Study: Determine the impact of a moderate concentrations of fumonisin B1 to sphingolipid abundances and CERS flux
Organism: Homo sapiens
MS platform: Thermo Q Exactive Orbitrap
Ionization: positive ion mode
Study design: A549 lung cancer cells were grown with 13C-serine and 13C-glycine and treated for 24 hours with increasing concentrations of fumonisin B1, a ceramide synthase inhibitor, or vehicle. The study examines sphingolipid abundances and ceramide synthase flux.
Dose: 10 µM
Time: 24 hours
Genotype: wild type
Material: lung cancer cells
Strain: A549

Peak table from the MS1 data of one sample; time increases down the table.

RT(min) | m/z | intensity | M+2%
2.23 | 263.126 | 1.9e5 | -
2.28 | 258.170 | 1.3e5 | -
2.33 | 381.189 | 2.6e5 | -
2.34 | 295.152 | 3.5e5 | -
2.45 | 318.191 | 5.0e5 | -
2.47 | 323.147 | 5.6e5 | -
2.47 | 339.121 | 4.0e5 | -
2.47 | 292.176 | 1.3e5 | -
2.48 | 359.147 | 1.4e5 | -
2.51 | 343.173 | 1.8e5 | -
2.57 | 369.189 | 1.8e5 | -
2.57 | 383.204 | 1.4e5 | -
2.75 | 397.184 | 2.1e5 | -
2.79 | 348.202 | 1.8e5 | -
2.83 | 311.147 | 4.5e5 | -
2.83 | 392.228 | 2.9e5 | -
2.94 | 304.176 | 1.6e5 | -
3.00 | 299.147 | 1.7e5 | -
3.04 | 355.116 | 2.7e5 | -
3.15 | 339.142 | 3.2e5 | -
3.29 | 334.186 | 7.9e5 | -
3.29 | 302.196 | 3.7e5 | -
3.29 | 237.029 | 3.1e5 | -
3.46 | 307.152 | 1.3e5 | -
3.62 | 327.142 | 2.2e5 | -
3.62 | 343.116 | 1.4e5 | -
3.66 | 315.159 | 2.3e5 | -
3.67 | 266.173 | 1.7e5 | -
3.70 | 255.159 | 1.7e5 | -
3.70 | 226.180 | 1.4e5 | -
3.74 | 244.191 | 1.3e5 | -
3.88 | 376.233 | 4.4e5 | -
3.88 | 385.184 | 1.8e5 | -
3.88 | 357.131 | 1.4e5 | -
3.94 | 336.202 | 1.0e6 | -
3.95 | 341.157 | 3.2e5 | -
3.97 | 332.194 | 1.3e5 | -
4.00 | 331.191 | 5.8e5 | -
4.02 | 313.180 | 1.5e5 | -
4.07 | 388.233 | 1.7e5 | -
4.08 | 318.191 | 1.4e6 | -
4.08 | 397.147 | 1.5e5 | -
4.13 | 380.228 | 2.4e5 | -
4.13 | 283.191 | 1.9e5 | -
4.19 | 346.223 | 6.8e5 | -
4.24 | 271.191 | 3.7e5 | -
4.24 | 316.176 | 2.0e5 | -
4.24 | 351.178 | 1.6e5 | -
4.24 | 288.217 | 1.6e5 | -
4.33 | 420.260 | 5.5e5 | -
4.33 | 320.207 | 3.1e5 | -
4.33 | 425.215 | 2.4e5 | -
4.33 | 341.196 | 1.9e5 | -
4.33 | 462.270 | 1.8e5 | -
4.33 | 290.196 | 1.7e5 | -
4.33 | 285.170 | 1.6e5 | -
4.33 | 390.213 | 1.4e5 | -
4.34 | 358.223 | 2.2e5 | -
4.34 | 374.218 | 2.2e5 | -
4.34 | 558.292 | 1.4e5 | -
4.36 | 285.206 | 1.8e5 | -
4.38 | 311.185 | 4.3e5 | -
4.43 | 394.244 | 3.9e5 | -
4.43 | 374.254 | 1.6e5 | -
4.43 | 327.180 | 1.3e5 | -
4.48 | 253.180 | 1.6e5 | -
4.48 | 494.296 | 1.4e5 | -
4.50 | 332.207 | 2.9e5 | -
4.50 | 325.201 | 2.6e5 | -
4.50 | 506.297 | 2.3e5 | -
4.50 | 399.199 | 2.2e5 | -
4.50 | 404.228 | 1.6e5 | -
4.50 | 414.249 | 1.3e5 | -
4.51 | 448.255 | 5.2e5 | -
4.51 | 418.244 | 4.9e5 | -
4.51 | 434.275 | 2.9e5 | -
4.51 | 364.233 | 2.1e5 | -
4.51 | 269.175 | 1.8e5 | -
4.51 | 367.211 | 1.5e5 | -
4.51 | 320.186 | 1.4e5 | -
4.51 | 474.307 | 1.3e5 | -
4.53 | 295.191 | 5.8e5 | -
4.53 | 422.239 | 1.7e5 | -
4.56 | 436.255 | 5.0e5 | -
4.56 | 379.216 | 2.6e5 | -
4.56 | 345.191 | 1.3e5 | -
4.58 | 339.217 | 1.5e5 | -
4.58 | 488.286 | 1.4e5 | -
4.59 | 367.173 | 3.8e5 | -
4.59 | 416.265 | 3.7e5 | -
4.59 | 441.210 | 1.9e5 | -
4.59 | 448.291 | 1.7e5 | -
4.59 | 267.159 | 1.6e5 | -
4.59 | 383.147 | 1.4e5 | -
4.60 | 287.185 | 1.6e5 | -
4.63 | 344.243 | 2.0e5 | -
4.66 | 615.404 | 8.6e5 | 5
4.67 | 255.196 | 3.3e5 | -
4.67 | 237.185 | 1.8e5 | -
4.69 | 228.196 | 4.7e5 | -
4.70 | 282.204 | 2.9e5 | -
4.70 | 317.172 | 1.6e5 | -
4.70 | 362.254 | 1.3e5 | -
4.71 | 390.249 | 3.3e5 | -
4.71 | 257.175 | 1.4e5 | -
4.71 | 490.301 | 2.4e5 | -
4.71 | 369.227 | 1.6e5 | -
4.73 | 358.259 | 1.7e5 | -
4.74 | 304.212 | 2.2e5 | -
4.75 | 452.249 | 5.2e5 | -
4.75 | 341.232 | 3.9e5 | -
4.75 | 341.157 | 2.2e5 | -
4.76 | 336.202 | 7.9e5 | -
4.77 | 378.249 | 2.3e5 | -
4.77 | 430.244 | 1.7e5 | -
4.77 | 446.275 | 1.5e5 | -
4.78 | 315.159 | 1.9e5 | -
4.78 | 329.175 | 6.4e5 | -
4.79 | 450.270 | 3.6e5 | -
4.80 | 329.196 | 1.8e5 | -
4.82 | 334.223 | 1.9e5 | -
4.83 | 392.228 | 2.9e5 | -
4.83 | 386.254 | 1.6e5 | -
4.83 | 304.176 | 1.3e5 | -
4.85 | 343.188 | 4.6e5 | -
4.85 | 432.259 | 5.2e5 | -
4.88 | 313.198 | 2.2e5 | -
4.88 | 398.242 | 1.7e5 | -
4.89 | 376.260 | 8.2e5 | -
4.90 | 279.193 | 3.1e5 | -
4.90 | 239.201 | 1.3e5 | -
4.92 | 257.211 | 2.6e5 | -
4.92 | 365.230 | 1.3e5 | -
4.92 | 534.327 | 1.7e5 | -
4.92 | 343.248 | 1.7e5 | -
4.93 | 460.291 | 2.6e5 | -
4.94 | 316.212 | 1.3e5 | -
4.95 | 383.168 | 7.8e5 | -
4.95 | 308.243 | 4.3e5 | -
4.95 | 399.142 | 3.1e5 | -
4.96 | 493.335 | 7.3e5 | -
4.96 | 360.238 | 3.0e5 | -
4.96 | 515.349 | 2.8e5 | -
4.96 | 335.243 | 2.6e5 | -
4.96 | 291.217 | 2.1e5 | -
4.96 | 379.269 | 1.9e5 | -
4.96 | 517.212 | 1.7e5 | -
4.96 | 709.435 | 1.4e5 | -
4.97 | 471.824 | 6.0e5 | -
4.97 | 388.270 | 1.4e5 | -
4.98 | 361.256 | 5.9e5 | -
4.98 | 357.225 | 5.7e5 | -
4.98 | 320.207 | 3.1e5 | -
4.98 | 306.290 | 1.8e5 | -
4.98 | 396.769 | 1.5e5 | -
4.99 | 516.209 | 6.7e5 | -
4.99 | 471.322 | 1.3e6 | -
4.99 | 445.277 | 9.1e5 | -
4.99 | 473.800 | 1.4e5 | -
5.00 | 401.251 | 8.8e5 | -
5.00 | 489.304 | 7.9e5 | -
5.00 | 533.330 | 6.5e5 | -
5.00 | 577.356 | 5.3e5 | 12
5.00 | 353.273 | 2.7e5 | -
5.00 | 407.760 | 2.4e5 | -
5.00 | 461.251 | 2.2e5 | -
5.01 | 385.747 | 2.8e5 | -
5.01 | 429.774 | 1.9e5 | -
5.01 | 417.225 | 1.5e5 | -
5.01 | 271.190 | 1.4e5 | -
5.02 | 748.506 | 7.0e5 | -
5.02 | 621.382 | 3.7e5 | 11
5.02 | 665.409 | 2.9e5 | -
5.02 | 549.304 | 2.9e5 | -
5.02 | 505.277 | 2.9e5 | -
5.02 | 363.734 | 2.6e5 | -
5.02 | 434.239 | 2.6e5 | -
5.02 | 593.330 | 2.3e5 | -
5.02 | 637.356 | 1.8e5 | -
5.02 | 311.222 | 1.6e5 | -
5.02 | 451.787 | 1.4e5 | -
5.02 | 599.338 | 1.3e5 | -
5.03 | 374.756 | 1.9e5 | -
5.06 | 555.312 | 1.4e5 | -
5.07 | 325.237 | 2.6e5 | -
5.10 | 402.285 | 1.4e5 | -
5.12 | 318.228 | 1.3e5 | -
5.12 | 406.244 | 3.4e5 | -
5.14 | 263.056 | 5.2e5 | -
5.14 | 283.121 | 1.6e5 | -
5.15 | 224.063 | 3.1e5 | -
5.15 | 327.008 | 2.3e5 | -
5.15 | 239.107 | 1.7e5 | -
5.15 | 269.175 | 1.5e5 | -
5.17 | 618.443 | 2.9e5 | -
5.17 | 329.005 | 2.1e5 | -
5.18 | 313.237 | 9.2e5 | -
5.18 | 330.264 | 3.4e5 | -
5.18 | 335.219 | 2.2e5 | -
5.18 | 478.330 | 2.0e5 | -
5.19 | 456.819 | 2.2e5 | -
5.19 | 416.301 | 1.7e5 | -
5.20 | 574.417 | 5.4e5 | -
5.20 | 327.214 | 1.8e5 | -
5.21 | 530.390 | 1.1e6 | -
5.21 | 390.278 | 1.0e6 | -
5.21 | 412.291 | 9.9e5 | -
5.21 | 718.495 | 8.4e5 | -
5.21 | 456.317 | 4.7e5 | -
5.21 | 402.249 | 4.7e5 | -
5.21 | 322.259 | 4.4e5 | -
5.21 | 434.806 | 3.5e5 | -
5.21 | 404.265 | 3.4e5 | -
5.21 | 550.323 | 2.3e5 | -
5.21 | 350.217 | 1.9e5 | -
5.21 | 305.232 | 1.8e5 | -
5.21 | 477.290 | 1.3e5 | -
5.24 | 675.473 | 4.0e5 | -
5.24 | 359.164 | 2.6e5 | -
5.26 | 315.217 | 2.1e5 | -
5.26 | 349.259 | 1.8e5 | -
5.26 | 486.364 | 1.6e6 | 3
5.26 | 366.285 | 1.4e6 | -
5.26 | 674.469 | 1.3e6 | -
5.26 | 434.304 | 7.3e5 | -
5.26 | 476.286 | 5.8e5 | -
5.26 | 459.293 | 5.7e5 | -
5.26 | 415.267 | 5.3e5 | -
5.26 | 371.241 | 4.8e5 | -
5.26 | 503.320 | 4.0e5 | -
5.26 | 547.346 | 3.1e5 | -
5.26 | 327.253 | 3.0e5 | -
5.26 | 368.264 | 2.3e5 | -
5.26 | 332.243 | 1.9e5 | -
5.26 | 591.372 | 1.9e5 | -
5.26 | 635.398 | 1.6e5 | -
5.26 | 341.269 | 1.4e5 | -
5.26 | 349.235 | 1.4e5 | -
5.26 | 519.293 | 1.3e5 | -
5.26 | 309.243 | 1.3e5 | -
5.26 | 491.319 | 1.3e5 | -
5.29 | 447.293 | 3.1e5 | -
5.31 | 530.372 | 3.6e5 | -
5.32 | 398.312 | 1.5e6 | -
5.32 | 403.267 | 4.7e5 | -
5.32 | 552.385 | 1.6e5 | -
5.33 | 381.285 | 4.6e5 | -
5.34 | 508.359 | 6.1e5 | -
5.34 | 315.123 | 3.4e5 | -
5.34 | 337.105 | 2.5e5 | -
5.34 | 332.149 | 2.3e5 | -
5.35 | 295.227 | 2.9e5 | -
5.36 | 337.259 | 1.2e6 | -
5.36 | 359.241 | 8.5e5 | -
5.36 | 354.285 | 5.0e5 | -
5.38 | 486.346 | 7.7e5 | -
5.39 | 293.232 | 4.4e5 | -
5.40 | 310.259 | 4.4e5 | -
5.40 | 728.516 | 1.7e5 | -
5.40 | 464.333 | 7.6e5 | -
5.40 | 315.214 | 5.6e5 | -
5.40 | 418.280 | 1.9e5 | -
5.44 | 442.320 | 6.9e5 | -
5.44 | 684.490 | 3.0e5 | -
5.44 | 285.242 | 2.3e5 | -
5.45 | 420.306 | 5.5e5 | -
5.45 | 398.293 | 4.5e5 | -
5.45 | 337.178 | 2.4e5 | -
5.45 | 269.211 | 1.5e5 | -
5.46 | 277.180 | 4.6e5 | -
5.46 | 271.227 | 3.9e5 | -
5.46 | 294.207 | 2.2e5 | -
5.47 | 640.464 | 4.7e5 | -
5.47 | 221.117 | 3.0e5 | -
5.47 | 271.188 | 1.5e5 | -
5.49 | 376.280 | 2.3e5 | -
5.50 | 734.527 | 9.6e5 | 9
5.50 | 492.281 | 5.4e5 | -
5.50 | 400.306 | 2.3e5 | -
5.50 | 255.232 | 2.1e5 | -
5.50 | 341.154 | 1.9e5 | -
5.50 | 313.180 | 1.6e5 | -
5.50 | 330.206 | 1.4e5 | -
5.51 | 596.438 | 6.7e5 | 6
5.51 | 359.164 | 4.3e5 | -
5.51 | 383.279 | 2.4e5 | -
5.51 | 381.146 | 1.6e5 | -
5.53 | 329.232 | 1.3e5 | -
5.53 | 690.501 | 1.4e6 | 7
5.53 | 297.243 | 9.2e5 | -
5.53 | 325.201 | 4.9e5 | -
5.53 | 285.185 | 1.8e5 | -
5.54 | 552.411 | 7.4e5 | 5
5.54 | 515.367 | 2.4e5 | -
5.54 | 279.232 | 2.1e5 | -
5.57 | 524.163 | 1.8e5 | -
5.60 | 493.354 | 5.0e5 | -
5.61 | 508.385 | 7.8e5 | -
5.61 | 471.341 | 6.8e5 | -
5.61 | 241.177 | 3.4e5 | -
5.61 | 299.222 | 2.7e5 | -
5.61 | 465.362 | 1.7e5 | -
5.61 | 277.216 | 1.6e5 | -
5.61 | 388.306 | 1.3e5 | -
5.64 | 449.327 | 7.0e5 | -
5.65 | 464.359 | 6.7e5 | -
5.65 | 385.295 | 1.6e5 | -
5.65 | 357.311 | 1.3e5 | -
5.66 | 471.373 | 5.4e5 | -
5.66 | 230.248 | 2.9e5 | -
5.67 | 420.332 | 4.4e5 | -
5.68 | 427.314 | 5.6e5 | -
5.68 | 271.274 | 1.4e5 | -
5.69 | 594.161 | 2.1e5 | -
5.69 | 236.222 | 1.6e5 | -
5.70 | 405.301 | 4.3e5 | -
5.70 | 310.201 | 2.2e5 | -
5.70 | 376.306 | 2.1e5 | -
5.70 | 223.112 | 1.8e5 | -
5.71 | 365.278 | 8.5e5 | -
5.71 | 376.233 | 4.3e5 | -
5.71 | 332.280 | 1.8e5 | -
5.72 | 748.542 | 7.0e5 | -
5.72 | 309.206 | 6.3e5 | -
5.72 | 281.248 | 3.2e5 | -
5.72 | 240.232 | 3.1e5 | -
5.72 | 383.288 | 2.4e5 | -
5.72 | 431.298 | 1.6e5 | -
5.72 | 378.249 | 1.5e5 | -
5.72 | 588.176 | 1.3e5 | -
5.73 | 321.240 | 5.0e5 | -
5.73 | 299.258 | 3.9e5 | -
5.73 | 249.183 | 3.3e5 | -
5.73 | 263.237 | 1.7e5 | -
5.74 | 341.305 | 1.5e5 | -
5.75 | 704.516 | 1.3e6 | 7
5.75 | 294.207 | 3.2e5 | -
5.75 | 253.216 | 2.6e5 | -
5.76 | 387.272 | 4.0e5 | -
5.76 | 365.290 | 2.9e5 | -
5.76 | 293.209 | 1.9e5 | -
5.76 | 322.201 | 1.3e5 | -
5.77 | 289.144 | 1.3e5 | -
5.78 | 288.253 | 2.4e5 | -
5.78 | 311.127 | 2.2e5 | -
5.80 | 338.290 | 1.4e6 | -
5.80 | 321.264 | 7.9e5 | -
5.80 | 343.246 | 3.0e5 | -
5.80 | 332.222 | 1.6e5 | -
5.80 | 295.263 | 1.5e5 | -
5.81 | 316.093 | 1.6e5 | -
5.81 | 353.049 | 2.0e5 | 21
5.81 | 338.074 | 1.9e5 | -
5.82 | 332.120 | 1.4e6 | 12
5.82 | 337.075 | 1.1e6 | 12
5.82 | 224.063 | 4.6e5 | -
5.82 | 299.062 | 3.6e5 | -
5.82 | 333.119 | 2.3e5 | -
5.82 | 341.109 | 1.4e5 | -
5.83 | 315.093 | 7.8e5 | 12
5.83 | 298.082 | 4.7e5 | -
5.83 | 283.121 | 2.9e5 | -
5.83 | 367.284 | 1.9e5 | -
5.83 | 225.043 | 1.9e5 | -
5.85 | 327.078 | 1.9e5 | -
5.86 | 285.290 | 1.5e6 | -
5.86 | 271.169 | 7.4e5 | -
5.86 | 287.201 | 1.6e5 | -
5.86 | 299.219 | 1.6e5 | -
5.86 | 353.269 | 1.5e5 | -
5.87 | 304.300 | 1.3e6 | -
5.87 | 321.150 | 7.2e5 | 5
5.87 | 277.237 | 5.3e5 | -
5.87 | 294.264 | 4.6e5 | -
5.87 | 343.132 | 3.9e5 | -
5.87 | 339.217 | 3.9e5 | -
5.88 | 279.196 | 2.0e5 | -
5.93 | 305.175 | 1.4e5 | -
5.94 | 313.274 | 3.3e5 | -
5.94 | 234.162 | 2.5e5 | 33
5.94 | 309.279 | 1.5e5 | -
5.94 | 290.269 | 1.3e5 | -
5.94 | 291.196 | 5.8e5 | -
5.94 | 331.188 | 5.6e5 | -
5.94 | 221.117 | 4.2e5 | -
5.94 | 253.144 | 4.1e5 | -
5.95 | 277.180 | 5.3e5 | -
5.95 | 299.162 | 4.1e5 | -
5.95 | 267.232 | 1.8e5 | -
5.98 | 355.284 | 7.2e5 | -
5.98 | 372.311 | 4.9e5 | -
5.98 | 377.266 | 1.8e5 | -
5.99 | 328.215 | 1.8e5 | -
5.99 | 445.314 | 1.7e5 | -
6.00 | 369.300 | 3.4e5 | -
6.01 | 329.154 | 8.5e5 | -
6.04 | 343.154 | 4.7e5 | -
6.04 | 401.287 | 3.4e5 | -
6.04 | 379.306 | 2.6e5 | -
6.04 | 360.181 | 2.1e5 | -
